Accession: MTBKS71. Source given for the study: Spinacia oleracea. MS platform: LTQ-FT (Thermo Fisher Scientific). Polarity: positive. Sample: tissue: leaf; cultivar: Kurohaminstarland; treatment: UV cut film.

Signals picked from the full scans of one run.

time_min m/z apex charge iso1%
33.12 316.285 2.9e4 - -
33.12 552.847 1.4e4 - -
33.15 541.617 8.5e3 - -
33.18 308.001 1.2e4 - -
33.21 659.273 1.6e4 1 29
33.24 394.903 1.0e4 - -
33.29 425.270 1.0e4 - -
33.32 615.405 8.2e3 - -
33.35 309.998 1.5e4 - -
33.38 236.184 2.2e4 - -
33.38 552.835 1.2e4 - -
33.38 1105.634 7.9e3 - -
33.41 541.282 2.2e4 - -
33.41 691.026 1.6e4 - -
33.41 614.248 1.6e4 - -
33.41 552.825 1.4e4 - -
33.41 789.740 1.3e4 - -
33.41 394.876 1.2e4 - -
33.41 502.570 1.0e4 - -
33.41 460.688 9.6e3 - -
33.44 681.146 1.4e4 - -
33.44 308.001 1.3e4 - -
33.47 697.141 1.8e4 1 31
33.47 614.284 1.1e4 - -
33.50 1141.661 9.6e3 - -
33.53 691.051 1.8e4 - -
33.53 552.842 1.4e4 - -
33.53 789.769 1.4e4 - -
33.53 541.617 8.6e3 - -
33.56 350.117 2.6e4 - -
33.56 1105.658 1.0e4 - -
33.59 394.882 9.5e3 - -
33.62 236.184 2.1e4 - -
33.62 928.493 1.3e4 - -
33.62 308.001 1.2e4 1 15
33.62 647.381 1.0e4 - -
33.65 666.371 2.7e4 - -
33.65 691.034 1.4e4 - -
33.65 1382.027 9.8e3 - -
33.74 691.063 1.6e4 - -
33.74 614.279 1.5e4 - -
33.74 812.420 1.3e4 - -
33.74 789.784 1.3e4 - -
33.74 614.294 8.1e3 - -
33.77 651.136 1.6e4 - -
33.83 691.031 1.8e4 - -
33.83 614.252 1.8e4 - -
33.83 552.828 1.6e4 - -
33.83 789.744 1.4e4 - -
33.83 425.255 1.3e4 - -
33.83 394.880 1.2e4 - -
33.83 502.572 1.2e4 - -
33.83 921.361 9.9e3 - -
33.83 460.692 9.4e3 - -
33.89 665.391 1.7e4 1 44
33.92 551.353 1.6e4 - -
33.92 614.281 1.5e4 - -
33.92 394.897 1.1e4 - -
33.92 425.274 9.5e3 - -
33.92 460.712 8.5e3 - -
33.95 308.001 1.3e4 - -
33.97 304.640 8.0e3 - -
34.07 552.849 1.1e4 - -
34.07 502.594 9.6e3 - -
34.10 614.270 1.5e4 - -
34.10 361.091 8.0e3 - -
34.13 308.001 1.1e4 - -
34.16 309.998 1.2e4 - -
34.16 460.701 1.0e4 - -
34.19 381.036 1.2e4 - -
34.19 1382.054 9.8e3 - -
34.19 460.705 9.5e3 - -
34.19 502.585 9.4e3 - -
34.24 552.829 1.6e4 - -
34.24 551.353 1.2e4 - -
34.24 425.258 1.2e4 - -
34.27 812.444 1.7e4 1 47
34.27 1382.028 1.0e4 - -
34.27 378.030 8.2e3 - -
34.27 298.274 8.1e3 - -
34.27 382.030 7.9e3 - -
34.30 394.880 1.4e4 - -
34.30 663.375 1.3e4 1 47
34.30 502.576 1.2e4 - -
34.30 368.555 8.7e3 - -
34.33 691.035 1.9e4 - -
34.36 1276.925 1.9e4 2 99
34.36 691.063 1.5e4 - -
34.36 614.280 1.5e4 - -
34.36 789.783 1.3e4 - -
34.36 599.411 1.0e4 - -
34.39 649.396 2.7e4 1 39
34.39 541.282 1.9e4 - -
34.39 614.251 1.8e4 - -
34.39 1276.673 1.5e4 2 137
34.39 448.247 1.0e4 - -
34.42 1105.633 1.0e4 - -
34.42 798.465 1.0e4 - -
34.45 1105.652 1.1e4 - -
34.51 839.372 2.4e4 1 38
34.51 541.282 2.1e4 - -
34.51 614.240 9.4e3 - -
34.51 691.016 9.2e3 - -
34.58 614.264 1.7e4 - -
34.58 691.047 1.7e4 - -
34.58 789.764 1.3e4 - -
34.58 394.887 1.3e4 - -
34.58 368.563 8.0e3 - -
34.61 1382.016 1.0e4 - -
34.64 842.419 1.6e4 1 41
34.64 789.748 1.5e4 - -
34.64 308.001 1.2e4 - -
34.67 839.430 1.7e4 1 39
34.70 309.998 1.2e4 1 17
34.73 502.573 1.0e4 - -
34.76 394.880 1.1e4 - -
34.79 309.998 1.3e4 1 16
34.82 711.157 8.8e3 1 43
34.85 236.184 2.3e4 - -
34.88 394.885 1.3e4 - -
34.88 921.370 1.0e4 - -
34.88 304.640 8.6e3 - -
34.91 350.117 2.4e4 - -
34.91 614.229 1.5e4 - -
34.91 921.339 1.0e4 - -
34.91 502.554 9.9e3 - -
34.91 425.239 9.7e3 - -
34.94 308.001 1.5e4 1 19
34.97 1237.692 1.7e4 3 187
35.06 350.117 2.4e4 - -
35.06 681.146 1.3e4 - -
35.06 614.209 1.3e4 - -
35.06 309.998 1.3e4 - -
35.06 552.790 1.1e4 - -
35.06 425.225 8.2e3 - -
35.09 394.866 9.7e3 - -
35.09 502.551 9.3e3 - -
35.09 470.358 8.9e3 - -
35.12 614.222 1.5e4 - -
35.12 690.998 1.4e4 - -
35.12 552.802 1.2e4 - -
35.21 541.616 9.3e3 - -
35.24 236.184 2.4e4 - -
35.24 614.234 1.4e4 - -
35.24 378.030 8.9e3 - -
35.27 551.854 1.0e4 2 36
35.30 425.247 1.0e4 - -
35.30 460.680 8.4e3 - -
35.33 541.282 2.5e4 - -
35.33 394.870 9.7e3 - -
35.36 350.117 2.5e4 - -
35.36 614.251 1.4e4 - -
35.36 789.744 1.1e4 - -
35.36 460.694 9.7e3 - -
35.42 1125.688 1.4e4 1 37
35.42 818.414 8.0e3 - -
35.45 614.241 1.4e4 - -
35.45 552.824 1.3e4 - -
35.45 789.733 1.1e4 - -
35.45 490.294 9.9e3 - -
35.48 425.253 9.1e3 - -
35.51 308.001 1.3e4 - -
35.51 617.421 8.2e3 1 44
35.54 394.888 8.9e3 - -
35.54 502.582 8.3e3 - -
35.57 1105.646 9.2e3 - -
35.60 552.832 1.1e4 - -
35.60 394.882 1.1e4 - -
35.63 649.396 2.1e4 1 36
35.63 551.353 1.5e4 - -
35.72 552.842 1.2e4 - -
35.72 394.892 9.1e3 - -
35.75 469.354 2.6e4 - -
35.75 691.051 1.4e4 - -
35.78 541.282 2.4e4 - -
35.78 425.258 9.2e3 - -
35.84 308.001 1.4e4 - -
35.84 691.001 1.3e4 - -
35.84 614.226 1.3e4 - -
35.84 552.806 1.2e4 - -
35.87 691.018 1.6e4 - -
35.87 614.238 1.5e4 - -
35.87 765.444 1.4e4 1 51
35.87 552.816 1.4e4 - -
35.87 839.440 1.2e4 3 111
35.87 394.875 1.1e4 - -
35.87 502.565 1.0e4 - -
35.90 309.998 1.5e4 - -
35.90 663.375 9.6e3 - -
35.93 614.251 1.7e4 - -
35.96 350.117 2.4e4 - -
35.96 552.829 1.4e4 - -
35.96 502.573 1.1e4 - -
35.96 425.256 1.1e4 - -
35.96 460.692 1.1e4 - -
36.02 502.584 9.2e3 - -
36.05 368.554 8.6e3 - -
36.08 691.051 1.6e4 - -
36.08 381.036 1.2e4 - -
36.08 1461.434 1.1e4 - -
36.08 1462.104 9.7e3 - -
36.11 1461.768 1.0e4 - -
36.11 551.854 9.2e3 - -
36.15 350.117 2.4e4 - -
36.15 614.286 1.4e4 - -
36.15 552.859 1.4e4 - -
36.18 691.062 2.0e4 - -
36.18 614.272 1.7e4 - -
36.18 308.001 1.5e4 1 24
36.18 1105.673 1.1e4 - -
36.18 394.899 1.1e4 - -
36.18 425.275 1.0e4 - -
36.18 460.714 9.6e3 - -
36.18 502.596 9.2e3 - -
36.18 502.589 9.2e3 - -
36.18 617.421 8.4e3 - -
36.18 378.030 8.2e3 - -
36.21 789.778 1.6e4 - -
36.21 394.894 1.2e4 - -
36.21 921.400 1.1e4 - -
36.21 425.269 1.1e4 - -
36.21 225.796 9.5e3 - -
36.21 460.708 9.1e3 - -
36.25 1133.746 1.3e4 - -
36.28 1485.771 2.6e4 1 85
36.28 1148.602 2.5e4 2 78
36.28 1335.739 2.0e4 1 76
36.28 699.358 2.0e4 1 40
36.28 715.332 1.9e4 - -
36.28 338.693 1.6e4 2 30
36.28 552.845 1.4e4 - -
36.28 612.210 1.1e4 - -
36.28 1026.488 8.5e3 - -
36.28 736.414 8.4e3 - -
36.31 394.882 1.3e4 - -
36.31 809.368 1.3e4 - -
36.31 610.213 1.1e4 - -
36.31 382.030 8.2e3 - -
36.35 614.254 2.0e4 - -
36.35 394.879 1.2e4 - -
36.35 425.252 1.0e4 - -
36.35 823.346 8.1e3 - -
36.38 308.001 1.4e4 - -
36.38 614.276 8.5e3 - -
36.42 827.427 1.5e4 - -
36.42 266.233 1.3e4 - -
36.45 840.403 2.0e4 1 58
36.45 309.998 1.4e4 - -
36.48 691.039 2.1e4 - -
36.48 552.834 1.9e4 - -
36.48 789.749 1.7e4 - -
36.48 460.696 1.4e4 - -
36.52 249.206 2.0e4 - -
36.52 394.885 1.5e4 - -
36.52 425.258 1.5e4 - -
36.52 921.369 1.2e4 - -
36.52 368.560 9.8e3 - -
36.52 815.072 8.5e3 - -
36.55 691.024 1.9e4 - -
36.55 614.246 1.9e4 - -
36.55 552.824 1.5e4 - -
36.55 508.341 1.3e4 1 34
36.62 762.213 2.8e4 1 40
36.62 387.181 1.6e4 1 20
36.62 249.206 1.2e4 - -
36.62 404.207 1.2e4 - -
36.62 766.207 9.4e3 - -
36.65 236.184 2.2e4 - -
36.65 502.585 8.0e3 - -
36.72 541.282 2.2e4 - -
36.75 798.466 9.4e3 1 35
36.81 691.059 1.5e4 - -
36.81 309.998 1.4e4 - -
36.84 308.001 1.5e4 - -
36.87 1095.567 2.1e4 1 68
36.87 325.238 1.4e4 - -
36.87 1105.707 1.2e4 - -
36.87 1053.560 8.2e3 - -
36.90 691.067 2.8e4 - -
36.90 614.285 2.5e4 - -
36.90 552.856 2.3e4 - -
36.90 1180.687 2.3e4 - -
36.90 502.599 1.8e4 - -
36.90 460.717 1.6e4 - -
36.90 345.538 8.8e3 - -
36.94 1163.659 2.7e4 1 70
36.94 225.796 2.2e4 3 38
36.94 694.381 1.8e4 1 29
36.94 1026.486 1.4e4 - -
36.94 1054.405 1.2e4 - -
36.94 497.312 9.9e3 - -
36.94 378.030 8.7e3 - -
36.94 614.246 8.3e3 - -
36.97 789.769 2.8e4 - -
36.97 699.358 2.8e4 1 40
36.97 1148.603 2.5e4 2 95
36.97 1382.049 2.4e4 - -
36.97 394.891 2.4e4 - -
36.97 921.384 2.1e4 - -
36.97 460.704 2.1e4 - -
36.97 425.276 1.7e4 - -
36.97 338.693 1.7e4 - -
36.97 368.562 1.5e4 - -
36.97 766.403 1.2e4 - -
36.97 747.429 1.0e4 - -
36.97 761.445 9.7e3 - -
36.97 325.202 9.0e3 - -
36.97 311.995 8.9e3 - -
37.00 552.834 2.7e4 - -
37.00 789.760 2.6e4 - -
37.00 394.886 2.5e4 - -
37.00 861.361 2.3e4 1 48
37.00 736.413 2.2e4 1 48
37.00 425.261 2.1e4 - -
37.00 253.089 2.0e4 - -
37.00 715.332 1.8e4 1 45
37.00 460.698 1.8e4 - -
37.00 368.558 1.7e4 - -
37.00 1052.410 1.1e4 - -
37.00 345.526 1.1e4 - -
37.00 515.312 9.5e3 - -
37.00 381.036 8.4e3 - -
37.03 921.408 2.5e4 - -
37.03 394.898 2.1e4 - -
37.03 502.594 2.0e4 - -
37.03 460.711 1.9e4 - -
37.03 425.272 1.9e4 - -
37.03 368.571 1.1e4 - -
37.03 345.535 1.1e4 - -
37.03 327.715 1.1e4 - -
37.05 614.270 2.8e4 - -
37.05 502.585 2.2e4 - -
37.05 425.266 2.2e4 - -
37.05 126.544 1.4e4 - -
37.08 552.841 2.9e4 - -
37.08 368.565 1.2e4 - -
37.11 502.578 1.7e4 - -
37.14 552.811 8.0e3 - -
37.16 614.240 1.6e4 - -
37.16 691.015 1.5e4 - -
37.16 552.819 1.2e4 - -
37.16 394.870 9.7e3 - -
37.16 460.680 8.5e3 - -
37.19 810.389 1.5e4 - -
37.19 963.547 1.4e4 - -
37.19 552.833 1.3e4 - -
37.19 826.424 8.2e3 - -
37.22 551.854 1.2e4 - -
37.22 425.259 8.4e3 - -
37.25 350.117 2.5e4 - -
37.28 963.047 1.4e4 1 56
37.28 962.795 8.8e3 2 140
37.31 614.271 1.6e4 - -
37.31 840.402 9.6e3 - -
37.31 304.640 8.1e3 - -
37.34 309.998 1.6e4 - -
37.34 691.057 1.6e4 - -
37.34 460.708 8.4e3 - -
37.37 614.249 1.0e4 - -
37.37 394.881 9.9e3 - -
37.39 236.184 2.4e4 - -
37.42 614.238 1.4e4 - -
37.42 789.724 1.2e4 - -
37.42 552.814 1.1e4 - -
37.42 394.870 9.4e3 - -
37.42 425.242 7.9e3 - -
37.45 599.411 2.9e4 1 40
37.45 308.001 1.5e4 - -
37.45 253.086 1.2e4 - -
37.45 789.744 1.2e4 - -
37.45 1095.567 1.0e4 1 70
37.45 1053.559 9.6e3 2 95
37.45 963.798 8.4e3 - -
37.45 325.238 8.2e3 - -
37.54 350.117 2.3e4 - -
37.54 502.588 1.0e4 - -
37.54 1105.665 9.8e3 - -
37.54 921.399 8.9e3 - -
37.60 426.262 1.1e4 - -
37.60 425.258 9.6e3 - -
37.63 364.321 2.1e4 - -
37.63 381.036 1.2e4 - -
37.66 350.117 2.6e4 - -
37.66 615.405 1.8e4 1 46
37.66 614.280 1.4e4 - -
37.66 552.851 1.2e4 - -
37.69 789.775 1.2e4 - -
37.69 541.616 9.1e3 - -
37.75 236.184 2.4e4 - -
37.75 614.238 1.2e4 - -
37.75 552.818 1.0e4 - -
37.75 378.030 9.0e3 - -
37.75 789.743 8.3e3 - -
37.75 502.562 8.2e3 - -
37.78 470.358 9.6e3 - -
37.78 614.248 8.6e3 - -
37.85 824.408 1.5e4 - -
37.94 691.047 1.7e4 - -
37.94 614.266 1.6e4 - -
37.94 552.837 1.4e4 - -
